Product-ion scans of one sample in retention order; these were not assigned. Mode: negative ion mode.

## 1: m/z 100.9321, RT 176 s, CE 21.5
100.9244; 999
100.9321; 988
99.9243; 579
100.9618; 9

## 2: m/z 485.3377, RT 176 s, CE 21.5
485.3378; 999
288.2925; 962
196.0371; 83
53.9275; 57
214.0486; 22

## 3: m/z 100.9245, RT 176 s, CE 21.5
100.9321; 999
100.9245; 988
99.9243; 551
100.9028; 21
100.8948; 10

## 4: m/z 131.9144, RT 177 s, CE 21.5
115.9193; 999
99.9243; 353
68.9899; 237
68.9856; 156
100.9320; 68

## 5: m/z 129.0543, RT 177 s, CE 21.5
70.7675; 999
99.9244; 440
129.0551; 227
82.1332; 197
85.0275; 174
63.6261; 166
81.4880; 166
63.1162; 150

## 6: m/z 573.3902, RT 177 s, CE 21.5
513.3689; 999
288.2925; 315
57.0422; 58
224.0687; 21

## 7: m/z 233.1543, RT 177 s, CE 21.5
233.1542; 999
70.9056; 97
188.9428; 31
83.0489; 20
82.0964; 15

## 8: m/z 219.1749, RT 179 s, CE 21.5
219.1749; 999
129.0181; 79
99.0071; 34
159.8923; 15
85.0278; 13
111.0073; 12
64.9860; 10
119.9386; 10

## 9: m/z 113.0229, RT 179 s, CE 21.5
68.9942; 999

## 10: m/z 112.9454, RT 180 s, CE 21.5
68.9942; 999

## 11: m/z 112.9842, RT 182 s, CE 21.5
68.9942; 999
112.9842; 93
70.2513; 24

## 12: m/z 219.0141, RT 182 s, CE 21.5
219.1749; 999
219.1306; 8
219.2187; 7
219.2102; 7

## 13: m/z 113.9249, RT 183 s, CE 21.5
113.9249; 999
68.9942; 295
69.9976; 271
97.9298; 111

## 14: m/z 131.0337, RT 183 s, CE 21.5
99.9243; 999
113.9248; 722
87.0437; 277
131.0338; 78
110.0394; 65

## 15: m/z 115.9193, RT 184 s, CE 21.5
115.9193; 999
99.9243; 105

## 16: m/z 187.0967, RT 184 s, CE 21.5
187.0967; 999
113.9248; 614
125.0957; 422
99.9244; 320
142.9279; 188
98.9375; 161
115.9193; 150
97.9296; 116
159.8930; 97
116.9276; 93

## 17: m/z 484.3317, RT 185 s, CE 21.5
484.3312; 999
287.2860; 982
196.0370; 116
288.2922; 96
214.0475; 45
142.0610; 31
400.4307; 28
224.7841; 24

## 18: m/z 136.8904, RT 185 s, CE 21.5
136.8904; 999
93.0331; 224
119.9057; 57
93.0447; 57
76.9051; 44

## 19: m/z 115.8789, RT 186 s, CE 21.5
99.9243; 999
115.8782; 81

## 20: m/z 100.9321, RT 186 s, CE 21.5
100.9320; 999
99.1226; 6

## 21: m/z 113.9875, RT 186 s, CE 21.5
68.9942; 999
69.9976; 691
97.9299; 291
113.9877; 169

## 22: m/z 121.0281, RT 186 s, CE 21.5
121.0282; 999
71.1307; 81
71.1342; 45
71.1233; 33
68.9012; 22
98.3644; 22
57.2865; 22
80.5113; 21

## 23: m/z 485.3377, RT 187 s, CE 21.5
485.3377; 999
288.2925; 953
196.0372; 86
53.9275; 56
214.0479; 23

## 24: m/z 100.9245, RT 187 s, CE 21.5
100.9244; 999
68.9876; 222

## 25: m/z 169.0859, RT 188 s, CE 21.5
125.0958; 999
169.0862; 220
134.8936; 154

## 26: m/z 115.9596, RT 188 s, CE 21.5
99.9243; 999
115.9604; 63

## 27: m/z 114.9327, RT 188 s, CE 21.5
114.9327; 999
99.9243; 627
68.9942; 116
97.9299; 85
72.8806; 18

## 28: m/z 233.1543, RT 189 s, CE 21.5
233.1543; 999
70.9024; 51
70.9067; 35
188.9413; 21
129.0179; 18
83.0489; 16
152.9335; 15
152.0213; 15
208.8500; 15
106.9202; 15

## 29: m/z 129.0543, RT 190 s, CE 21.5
99.9243; 999
71.1295; 954
71.1335; 645
129.0540; 456
99.7703; 278
116.0423; 235
120.7213; 222
102.7316; 218
108.1578; 215
71.1228; 214

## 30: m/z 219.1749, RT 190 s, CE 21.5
219.1749; 999
69.9507; 10
69.9550; 6

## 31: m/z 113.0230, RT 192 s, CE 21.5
68.9942; 999

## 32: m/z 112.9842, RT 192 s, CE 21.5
68.9942; 999
112.9842; 97
69.7445; 22

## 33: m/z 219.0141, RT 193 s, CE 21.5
219.1749; 999
219.2187; 7
219.1305; 6
219.2104; 6
219.1398; 5

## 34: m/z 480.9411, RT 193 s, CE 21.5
71.1327; 999
71.1281; 701
71.1361; 488
328.1911; 397
116.8993; 373
60.2189; 359
64.8583; 352
77.9889; 341
104.4213; 320
76.1136; 296
60.5407; 286

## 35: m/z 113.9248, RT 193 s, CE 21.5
113.9248; 999
68.9942; 303
69.9975; 275
97.9298; 96
62.8940; 17

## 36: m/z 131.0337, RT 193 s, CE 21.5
99.9243; 999
113.9248; 793
87.0435; 267
131.0331; 158
87.9223; 69
124.9098; 65

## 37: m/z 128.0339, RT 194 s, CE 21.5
69.7399; 999
128.0340; 487
99.9241; 121
52.8724; 92
58.4986; 87
98.6492; 86
114.5307; 84
89.7886; 78
102.7664; 70

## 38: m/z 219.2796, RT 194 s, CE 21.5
219.1749; 999
219.1305; 7
219.2191; 7
219.2102; 6

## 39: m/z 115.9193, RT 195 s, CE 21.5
115.9193; 999
99.9243; 105
70.5303; 30

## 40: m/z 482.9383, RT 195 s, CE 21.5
70.5785; 999
70.5826; 916
335.9776; 348
130.0124; 310
80.1438; 294
78.4076; 289
58.2963; 275

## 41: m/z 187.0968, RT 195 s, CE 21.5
187.0968; 999
113.9247; 509
125.0958; 397
99.9242; 159
98.9374; 140
97.9298; 130
159.8930; 95
115.9194; 91
142.9271; 73
143.8979; 57
158.8921; 57
116.9271; 56

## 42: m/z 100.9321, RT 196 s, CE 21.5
100.9321; 999
90.0776; 7

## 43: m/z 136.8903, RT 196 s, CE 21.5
136.8905; 999
93.0329; 80
93.0442; 34

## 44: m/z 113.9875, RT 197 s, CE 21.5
68.9942; 999
69.9975; 899
97.9298; 356
113.9876; 182

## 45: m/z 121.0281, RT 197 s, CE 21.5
121.0281; 999
69.9983; 268
100.9244; 29
75.0115; 23

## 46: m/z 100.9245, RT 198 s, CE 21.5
100.9244; 999
68.9869; 229

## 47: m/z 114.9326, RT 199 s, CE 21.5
114.9327; 999
99.9243; 633
68.9941; 128
97.9297; 70
66.9637; 23

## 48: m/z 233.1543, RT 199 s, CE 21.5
233.1543; 999
70.9175; 84
129.0177; 41
188.9422; 24
99.0073; 23
111.0072; 21
83.0486; 16
174.1954; 14
112.0907; 14
217.1315; 14

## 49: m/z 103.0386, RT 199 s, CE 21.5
100.9244; 999
57.0330; 383
103.0384; 121
99.9244; 100

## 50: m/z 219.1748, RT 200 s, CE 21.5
219.1749; 999
69.9520; 18

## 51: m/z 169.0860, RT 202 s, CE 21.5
125.0957; 999
134.8933; 929
169.0862; 285

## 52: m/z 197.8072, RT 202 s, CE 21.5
197.8073; 999
162.8379; 217
160.8407; 116
78.9710; 44

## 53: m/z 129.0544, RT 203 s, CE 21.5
99.9242; 999
97.9298; 511
129.0546; 344
69.0193; 327
117.0655; 314
114.9559; 313
97.9407; 313

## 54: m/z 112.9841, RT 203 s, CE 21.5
68.9942; 999
112.9842; 103

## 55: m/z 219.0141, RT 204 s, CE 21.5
129.0182; 999

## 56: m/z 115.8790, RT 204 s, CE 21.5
99.9243; 999
115.8787; 50

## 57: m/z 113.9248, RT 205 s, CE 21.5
113.9248; 999
68.9942; 277
69.9975; 255
97.9298; 83

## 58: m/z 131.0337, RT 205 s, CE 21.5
99.9243; 999
113.9249; 634
87.0434; 201
131.0332; 125
122.8667; 51

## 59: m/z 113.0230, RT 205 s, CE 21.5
68.9942; 999

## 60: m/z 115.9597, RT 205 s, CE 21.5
99.9243; 999
115.9572; 66

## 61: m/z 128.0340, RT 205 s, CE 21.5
128.0340; 999
61.0701; 197
95.0265; 171
107.9895; 166

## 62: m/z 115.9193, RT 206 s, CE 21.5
115.9193; 999
99.9243; 105

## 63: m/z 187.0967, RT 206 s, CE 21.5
187.0966; 999
125.0958; 397
113.9246; 296
97.9299; 104
98.9377; 103
99.9243; 82
142.9277; 71
115.9197; 47
158.8922; 47
159.8924; 46
144.8952; 45
142.8967; 38
116.9269; 32

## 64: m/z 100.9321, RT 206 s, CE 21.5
100.9321; 999
83.9294; 7

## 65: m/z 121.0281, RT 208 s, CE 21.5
121.0281; 999
69.9956; 153
69.9999; 146
100.9444; 28
100.9243; 27

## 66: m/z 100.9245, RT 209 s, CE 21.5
100.9244; 999
55.9351; 9

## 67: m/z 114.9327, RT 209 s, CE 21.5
114.9326; 999
99.9243; 664
68.9942; 156
97.9299; 84

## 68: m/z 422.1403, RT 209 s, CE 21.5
377.1431; 999
99.9243; 911
144.9220; 751
115.9190; 586
100.9319; 339
76.9403; 118
137.9052; 118
108.0660; 113
124.0232; 107
115.0834; 102

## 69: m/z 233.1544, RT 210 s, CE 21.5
233.1542; 999
70.9045; 78
83.0489; 25
129.0175; 19
188.9424; 18
150.0919; 16

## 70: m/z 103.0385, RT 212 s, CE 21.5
100.9245; 999
57.0331; 383
103.0387; 190

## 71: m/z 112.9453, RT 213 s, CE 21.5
68.9942; 999

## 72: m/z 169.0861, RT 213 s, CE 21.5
125.0959; 999
134.8937; 482
169.0860; 452
76.9616; 112
164.9514; 97
87.9536; 92
160.0005; 92

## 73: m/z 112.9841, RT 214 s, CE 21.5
68.9942; 999
112.9842; 104

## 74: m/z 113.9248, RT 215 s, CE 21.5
113.9248; 999
69.9975; 372
68.9942; 358
97.9297; 100

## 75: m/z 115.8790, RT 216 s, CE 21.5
99.9243; 999

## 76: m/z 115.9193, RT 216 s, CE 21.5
115.9193; 999
99.9243; 109

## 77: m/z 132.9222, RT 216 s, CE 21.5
115.9193; 999
132.9221; 199
100.9321; 58
116.9196; 39

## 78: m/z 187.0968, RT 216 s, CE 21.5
187.0968; 999
125.0957; 372
113.9247; 330
99.9243; 130
97.9298; 129
98.9377; 108
142.9280; 47
114.9337; 42
159.8935; 40
172.1376; 38
137.8833; 34
109.0994; 32

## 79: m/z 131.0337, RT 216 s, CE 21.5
99.9244; 999
113.9249; 727
87.0435; 229
131.0324; 127

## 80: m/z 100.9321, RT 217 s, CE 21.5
100.9321; 999
68.1021; 9

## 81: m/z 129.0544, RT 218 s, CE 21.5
99.9242; 999
71.1285; 956
71.1324; 620
97.9297; 264
101.8128; 247
80.9847; 235
78.7604; 234

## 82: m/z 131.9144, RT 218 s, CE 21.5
115.9193; 999
99.9243; 297
100.9321; 63

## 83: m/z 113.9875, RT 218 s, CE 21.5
68.9942; 999
69.9976; 867
97.9298; 322
113.9875; 184
86.9355; 67
62.9016; 53

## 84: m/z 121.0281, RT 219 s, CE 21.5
121.0281; 999
70.1797; 202
88.5330; 20

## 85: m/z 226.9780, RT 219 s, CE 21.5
112.9841; 999
70.8616; 302
50.3334; 68
68.9941; 63
69.1166; 52

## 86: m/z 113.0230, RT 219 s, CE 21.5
68.9942; 999

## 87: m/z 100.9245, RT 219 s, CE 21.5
100.9244; 999
83.9292; 12
70.8767; 8

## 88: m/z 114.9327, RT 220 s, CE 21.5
114.9326; 999
99.9243; 587
69.9973; 232
68.9941; 114
97.9297; 85
53.0454; 21
52.9081; 20

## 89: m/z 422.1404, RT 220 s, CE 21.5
99.9243; 999
377.1423; 976
115.9191; 570
144.9223; 537
100.9321; 211
116.9269; 85
249.1453; 74
267.8894; 66
359.1349; 57
87.9911; 56
188.9179; 53

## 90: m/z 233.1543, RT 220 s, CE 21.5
233.1543; 999
70.9055; 53
70.9012; 25
83.0483; 21
72.9910; 18
56.9237; 16

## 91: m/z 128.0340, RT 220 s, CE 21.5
128.0340; 999
71.1304; 666
71.1338; 472
71.1241; 275
54.2961; 265
70.8278; 220
95.8263; 204
112.0411; 201

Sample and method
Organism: Solanum lycopersicum
Instrument: Thermo Q Exactive Plus Orbitrap
Preparation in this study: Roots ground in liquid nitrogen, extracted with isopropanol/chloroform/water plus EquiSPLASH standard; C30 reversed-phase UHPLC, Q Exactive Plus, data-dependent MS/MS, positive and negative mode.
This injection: treatment: hypoxia (48 h waterlogging); strain: Moneymaker; extract: isopropanol/chloroform/methanol lipid extraction; material: roots; method: C30 reversed phase, negative mode
Data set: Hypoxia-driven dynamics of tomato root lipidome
